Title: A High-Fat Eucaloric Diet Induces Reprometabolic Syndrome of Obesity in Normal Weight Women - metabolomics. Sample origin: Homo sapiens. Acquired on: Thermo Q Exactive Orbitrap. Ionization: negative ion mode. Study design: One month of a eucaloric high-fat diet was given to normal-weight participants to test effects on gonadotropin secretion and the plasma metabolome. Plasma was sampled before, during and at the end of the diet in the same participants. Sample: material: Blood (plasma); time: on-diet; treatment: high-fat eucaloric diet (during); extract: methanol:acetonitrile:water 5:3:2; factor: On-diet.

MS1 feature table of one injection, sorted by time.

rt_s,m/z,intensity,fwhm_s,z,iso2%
36,143.045,1.4e5,4,-,-
36,215.936,1.0e5,1,-,-
36,157.011,1.0e5,1,-,-
36,144.029,9.7e4,6,-,-
36,139.050,9.6e4,4,-,-
36,110.023,9.1e4,5,-,-
36,158.978,8.2e4,1,-,-
36,143.070,7.8e4,6,-,-
36,188.971,6.9e4,2,-,-
36,234.976,6.2e4,1,-,-
36,318.016,6.0e4,4,-,-
36,169.061,4.0e4,1,-,-
36,177.033,3.4e5,1,-,-
36,162.893,2.9e5,46,-,-
36,321.966,2.6e5,3,-,-
36,160.892,1.9e5,44,-,-
36,187.097,1.5e5,1,-,-
36,124.039,1.5e5,1,-,-
36,220.028,1.2e5,1,-,-
36,84.989,9.8e4,2,-,-
36,323.963,8.4e4,2,-,-
36,144.011,7.3e4,1,-,-
36,383.987,6.1e4,1,-,-
36,127.039,5.7e4,1,-,-
37,100.998,3.2e5,1,-,-
37,181.050,1.4e5,2,-,-
37,161.893,1.2e5,28,-,-
37,158.892,1.1e5,33,-,-
37,216.853,4.3e4,2,-,-
37,179.034,4.2e4,3,-,-
37,244.998,3.8e4,2,-,-
37,172.957,3.1e5,2,-,-
37,194.905,2.0e5,2,-,-
37,346.011,1.8e5,8,-,-
37,383.967,9.8e4,6,-,-
37,260.999,9.6e4,1,-,-
37,96.976,5.6e4,3,-,-
37,84.950,4.7e4,3,-,-
37,195.905,3.5e4,1,-,-
37,331.995,1.9e5,9,-,-
37,240.871,7.1e4,2,-,-
37,237.871,5.2e4,2,-,-
37,156.066,4.8e4,1,-,-
37,234.872,3.9e4,2,-,-
37,242.873,2.4e4,1,-,-
38,411.004,1.1e5,1,-,-
38,181.965,1.1e5,1,-,-
38,230.992,6.5e4,2,-,-
38,493.072,5.4e4,2,-,-
38,284.980,2.8e4,3,-,-
38,302.993,2.6e4,3,-,-
38,203.020,2.8e5,2,-,-
38,243.039,1.5e5,2,-,-
38,292.059,1.1e5,1,-,-
38,205.017,9.8e4,2,-,-
38,265.021,5.8e4,2,-,-
38,181.037,5.1e4,2,-,-
38,313.113,3.3e5,1,-,-
38,323.110,2.8e5,2,-,-
38,213.017,2.8e5,2,-,-
38,120.011,2.7e5,2,-,-
38,167.043,2.6e5,3,-,-
38,146.058,2.5e5,2,-,-
38,213.049,2.3e5,3,-,-
38,99.007,1.5e5,1,-,-
38,222.061,8.8e4,3,-,-
38,159.077,8.8e4,1,-,-
38,79.956,7.7e4,2,-,-
38,249.020,7.3e4,2,-,-
38,347.107,7.2e4,3,-,-
38,341.109,6.8e4,2,-,-
38,395.096,6.6e4,1,-,-
38,355.136,6.6e4,3,-,-
38,274.141,6.5e4,3,-,-
38,296.992,6.3e4,2,-,-
38,168.066,5.8e4,2,-,-
38,275.018,5.2e4,2,-,-
38,461.085,5.2e4,2,-,-
38,186.038,5.0e4,3,-,-
38,253.056,4.4e4,2,-,-
38,287.086,3.3e4,2,-,-
38,148.060,2.8e4,1,-,-
39,175.024,3.8e5,2,-,-
39,159.029,3.4e5,2,-,-
39,117.018,3.2e5,2,-,-
39,125.023,3.0e5,2,-,-
39,95.012,2.6e5,2,-,-
39,193.035,2.0e5,2,-,-
39,300.076,1.7e5,2,-,-
39,247.023,1.6e5,2,-,-
39,141.018,1.5e5,2,-,-
39,299.098,1.3e5,2,-,-
39,310.115,1.2e5,1,-,-
39,83.012,1.2e5,2,-,-
39,353.062,1.2e5,2,2,-
39,434.107,1.1e5,2,-,-
39,344.075,1.1e5,2,-,-
39,254.043,8.9e4,2,-,-
39,237.061,8.4e4,2,-,-
39,241.999,8.3e4,7,-,-
39,307.115,8.1e4,2,-,-
39,424.032,7.8e4,1,-,-
39,218.067,7.6e4,2,-,-
39,271.067,7.6e4,2,-,-
39,443.093,6.5e4,2,-,-
39,97.028,6.3e4,2,-,-
39,99.044,5.9e4,4,-,-
39,107.034,5.7e4,1,-,-
39,226.057,5.5e4,2,-,-
39,132.065,5.1e4,4,-,-
39,342.140,4.9e4,1,-,-
39,242.051,4.8e4,2,-,-
39,156.027,3.2e4,2,-,-
39,193.023,2.7e4,6,-,-
39,357.104,1.5e5,2,-,-
39,282.120,1.0e5,1,-,-
39,157.036,6.7e4,2,-,-
39,261.059,5.5e4,3,-,-
39,261.979,5.1e4,5,-,-
39,116.045,4.9e4,1,-,-
39,207.050,4.7e4,2,-,-
39,488.035,4.2e4,4,-,-
39,387.115,4.1e4,2,-,-
39,102.055,2.3e5,2,-,-
39,381.102,9.4e4,3,-,-
39,151.060,9.2e4,2,-,-
39,217.047,4.0e4,2,-,-
39,321.081,3.8e4,3,-,-
39,171.077,2.5e4,4,-,-
40,367.105,3.5e5,2,1,-
40,366.109,8.5e4,2,-,-
40,162.076,5.0e4,2,-,-
40,247.044,3.6e4,4,-,-
40,399.095,2.8e4,1,-,-
40,220.119,1.6e5,2,-,-
40,199.037,1.3e5,1,-,-
40,340.162,1.0e5,1,-,-
40,196.074,8.4e4,2,-,-
40,151.039,8.2e4,2,-,-
40,142.050,6.7e4,2,-,-
40,306.167,6.1e4,1,-,-
40,227.103,4.2e4,2,-,-
40,379.069,4.0e4,2,-,-
40,547.169,3.7e4,2,-,-
40,305.969,1.9e4,2,-,-
41,151.025,2.0e5,1,-,-
41,125.017,1.2e5,1,-,-
41,137.023,8.1e4,1,-,-
41,140.009,7.3e4,2,-,-
41,222.098,6.0e4,2,-,-
41,135.030,4.0e5,1,-,-
41,283.994,1.7e5,9,-,-
41,310.151,1.7e5,1,-,-
41,279.039,1.6e5,1,-,-
41,157.086,1.3e5,1,-,-
41,171.102,1.2e5,2,-,-
41,164.895,1.2e5,43,-,-
41,285.002,1.1e5,9,-,-
41,202.048,8.2e4,1,-,-
41,159.102,8.1e4,1,-,-
41,238.025,6.6e4,1,-,-
41,198.074,5.9e4,2,-,-
41,334.126,5.3e4,2,-,-
41,150.038,5.3e4,1,-,-
41,160.061,3.7e4,8,-,-
41,129.066,3.4e4,7,-,-
41,171.138,2.5e4,15,-,-
41,124.039,2.4e4,7,-,-
41,239.023,2.1e4,2,-,-
41,130.943,3.5e5,3,-,-
41,141.016,3.1e5,5,-,-
41,100.932,2.6e5,3,-,-
41,115.075,2.5e5,3,-,-
41,381.978,1.8e5,11,1,-
41,159.893,1.8e5,46,-,-
41,321.966,1.3e5,4,-,-
41,304.000,1.2e5,7,-,-
41,313.053,1.1e5,4,-,-
41,171.047,1.0e5,2,-,-
41,283.030,7.6e4,3,-,-
41,201.038,6.8e4,5,-,-
41,120.055,6.6e4,5,-,-
41,509.094,6.0e4,2,-,-
41,134.046,5.4e4,3,-,-
41,205.052,5.4e4,3,-,-
41,403.925,4.9e4,7,-,-
41,323.963,4.9e4,4,-,-
41,237.015,4.8e4,5,-,-
41,169.086,4.8e4,3,-,-
41,118.898,4.5e4,8,-,-
41,131.943,4.4e4,2,-,-
41,142.995,4.1e4,5,-,-
41,101.932,3.9e4,2,-,-
41,463.093,3.7e4,2,-,-
41,152.886,3.6e4,7,-,-
41,546.040,3.3e4,5,-,-
41,128.971,2.9e4,3,-,-
41,171.498,2.9e4,9,-,-
41,441.059,2.8e4,2,-,-
41,347.013,2.8e4,5,-,-
41,161.099,2.8e4,4,-,-
41,159.938,2.6e4,4,-,-
41,126.904,2.0e4,8,-,-
42,143.915,2.6e5,6,-,-
42,153.016,1.1e5,4,-,-
42,150.889,1.1e5,8,-,-
42,160.935,9.2e4,5,-,-
42,98.965,5.3e4,7,-,-
42,294.994,3.4e4,5,-,-
42,144.915,2.8e4,5,-,-
42,92.927,4.9e4,5,-,-
42,154.927,4.1e4,4,-,-
42,156.022,3.4e4,8,-,-
42,99.055,2.1e4,7,-,-
42,221.121,2.0e4,9,-,-
42,94.040,1.6e4,2,-,-
42,154.011,1.4e4,5,-,-
42,350.996,2.5e4,9,-,-
42,144.998,1.3e4,7,-,-
43,172.994,2.1e4,4,-,-
44,88.976,1.4e4,3,-,-
44,117.003,1.2e4,7,-,-
44,302.993,1.1e4,3,-,-
44,108.995,2.8e5,6,-,-
44,115.919,2.2e5,17,-,-
44,85.039,1.6e5,8,-,-
44,99.005,9.5e4,7,-,-
44,186.973,4.5e4,6,-,-
44,74.960,4.2e4,11,-,-
44,94.028,3.4e4,8,-,-
44,79.029,2.4e4,9,-,-
44,138.986,2.4e4,5,-,-
44,180.965,1.9e4,14,-,-
44,109.994,1.8e4,3,-,-
44,258.921,1.4e4,3,-,-
44,155.070,1.2e4,8,-,-
44,120.895,1.1e4,3,-,-
44,176.043,1.1e5,6,-,-
44,96.976,1.0e5,6,-,-
44,148.988,4.9e4,6,-,-
44,197.054,4.2e4,14,-,-
44,212.020,4.0e4,6,-,-
44,198.954,3.4e4,6,-,-
44,174.886,3.3e4,31,-,-
44,196.894,3.0e4,13,-,-
44,71.010,2.4e4,5,-,-
44,325.982,2.4e4,6,-,-
44,316.890,2.3e4,7,-,-
44,187.010,2.3e4,6,-,-
44,118.950,2.2e4,6,-,-
44,115.002,2.2e4,13,-,-
44,152.970,1.9e4,7,-,-
44,369.983,1.9e4,9,-,-
44,155.058,1.8e4,8,-,-
44,146.024,1.7e4,44,-,-
44,351.012,1.7e4,8,-,-
44,288.997,1.7e4,3,-,-
44,134.959,1.6e4,8,-,-
44,76.957,1.6e4,11,-,-
44,344.956,1.6e4,4,-,-
44,354.985,1.6e4,3,-,-
44,252.039,1.6e4,3,-,-
44,213.879,1.5e4,7,-,-
44,404.968,1.4e4,4,-,-
44,110.071,1.4e4,6,-,-
44,214.017,1.2e4,3,-,-
44,194.981,1.2e4,5,-,-
44,96.044,1.2e4,7,-,-
44,247.094,1.2e4,5,-,-
44,122.966,1.1e4,6,-,-
44,276.932,1.1e4,3,-,-
44,82.016,9.4e3,6,-,-
45,144.974,1.8e4,11,-,-
45,403.960,1.8e4,6,-,-
45,273.891,1.4e4,5,-,-
46,352.997,1.2e4,4,-,-
46,210.921,1.3e4,7,-,-
47,195.905,3.2e5,14,1,-
47,132.922,2.6e5,16,-,-
47,216.853,2.3e5,14,-,-
47,132.899,1.1e5,25,-,-
47,294.831,9.4e4,13,-,-
47,192.911,9.2e4,15,-,-
47,196.902,6.7e4,7,-,-
47,217.854,5.3e4,10,-,-
47,239.871,3.5e4,41,-,-
47,214.859,2.9e4,4,-,-
47,222.049,2.4e4,9,-,-
47,368.985,2.3e4,8,-,-
47,176.894,1.7e4,12,-,-
47,136.897,1.4e4,14,-,-
47,134.888,1.3e4,18,-,-
47,218.852,1.3e4,12,-,-
47,166.993,1.2e4,9,-,-
47,255.233,1.2e4,6,-,-
47,236.887,1.1e4,3,-,-
47,254.865,1.0e4,4,-,-
47,148.060,9.8e3,3,-,-
47,242.873,3.5e4,41,-,-
47,200.858,3.4e4,10,-,-
47,133.922,2.9e4,11,-,-
47,196.885,2.6e4,41,-,-
47,222.976,2.4e4,8,-,-
47,210.900,2.3e4,14,-,-
47,98.954,2.1e4,38,-,-
47,168.910,2.1e4,5,-,-
47,340.796,1.9e4,20,-,-
47,169.908,1.8e4,9,-,-
47,162.933,1.5e4,17,-,-
47,128.979,1.1e4,6,-,-
47,293.980,1.0e4,3,-,-
49,114.933,3.9e5,47,-,-
49,76.969,2.1e5,42,-,-
49,95.979,1.9e5,42,-,-
49,174.946,1.0e5,24,-,-
49,168.077,8.6e4,11,-,-
49,237.871,7.1e4,38,-,-
49,238.870,7.0e4,42,-,-
49,234.872,6.0e4,43,-,-
49,198.074,5.1e4,7,-,-
49,208.961,3.7e4,21,-,-
49,226.075,3.5e4,5,-,-
49,170.079,2.7e4,4,-,-
49,154.935,2.7e4,18,-,-
49,295.831,2.6e4,16,-,-
49,461.965,2.6e4,21,-,-
49,130.091,2.0e4,5,-,-
49,132.953,1.9e4,31,-,-
49,100.924,1.5e4,40,-,-
49,272.861,1.4e4,13,-,-
49,256.866,1.4e4,15,-,-
49,77.968,1.4e4,40,-,-
49,136.969,1.3e4,12,-,-
49,337.797,1.2e4,17,-,-
49,198.901,1.2e4,4,-,-
49,132.090,1.2e4,3,-,-
49,165.055,1.2e4,14,-,-
49,146.922,1.2e4,3,-,-
49,144.056,1.1e4,8,-,-
49,157.005,1.1e4,3,-,-
49,465.971,1.1e4,14,-,-
49,270.860,1.0e4,2,-,-
49,194.915,9.9e3,5,-,-
50,96.976,1.1e5,6,-,-
50,130.956,4.2e4,31,-,-
50,236.870,3.6e4,43,-,-
50,156.998,2.9e4,40,-,-
50,96.983,2.9e4,40,-,-
50,138.889,1.7e4,17,-,-
50,174.933,1.4e4,27,-,-
50,188.971,1.2e4,25,-,-
50,145.086,9.5e3,4,-,-
51,289.068,1.0e4,5,-,-
52,145.051,1.5e4,3,-,-
52,240.871,9.6e4,42,-,-
52,158.978,4.0e4,24,-,-
52,234.976,2.0e4,35,-,-
52,83.000,1.4e4,37,-,-
52,214.939,1.4e4,18,-,-
52,338.795,1.3e4,18,-,-
52,214.949,1.2e4,6,-,-
52,120.029,1.1e4,3,-,-
52,365.004,1.1e4,9,-,-
52,83.026,1.1e4,5,-,-
52,330.034,1.1e4,2,-,-
52,128.009,1.0e4,13,-,-
52,339.797,9.8e3,4,-,-
52,169.025,9.5e3,4,-,-
52,130.982,9.3e3,2,-,-
52,196.905,2.0e4,32,-,-
54,116.932,5.1e4,46,-,-
54,116.934,1.1e4,10,-,-
54,172.965,1.1e4,5,-,-
54,190.954,9.5e3,2,-,-
54,242.911,1.3e4,31,-,-
54,145.086,1.1e4,10,-,-
54,185.154,9.4e3,11,-,-
55,165.018,1.4e4,16,-,-
55,159.066,1.0e4,5,-,-
55,212.002,2.1e5,6,1,6
55,169.086,1.1e4,13,-,-
55,276.879,9.4e3,6,-,-
56,161.011,1.6e4,27,-,-
56,117.931,1.0e4,14,-,-
56,210.921,9.2e3,4,-,-
56,174.055,6.8e4,7,-,-
56,76.957,1.2e4,15,-,-
57,147.040,1.3e4,9,-,-
57,104.952,1.1e4,8,-,-
58,130.065,3.3e4,7,-,-
58,172.965,1.2e4,6,-,-
59,174.920,1.0e4,16,-,-
60,153.018,5.1e4,5,-,-
61,118.926,1.9e5,3,-,-
61,202.051,1.2e4,4,-,-
61,210.931,1.2e4,13,-,-
61,142.013,1.1e4,13,-,-
61,142.982,4.3e4,38,-,-
61,94.003,3.0e4,25,-,-
61,155.946,2.5e4,37,-,-
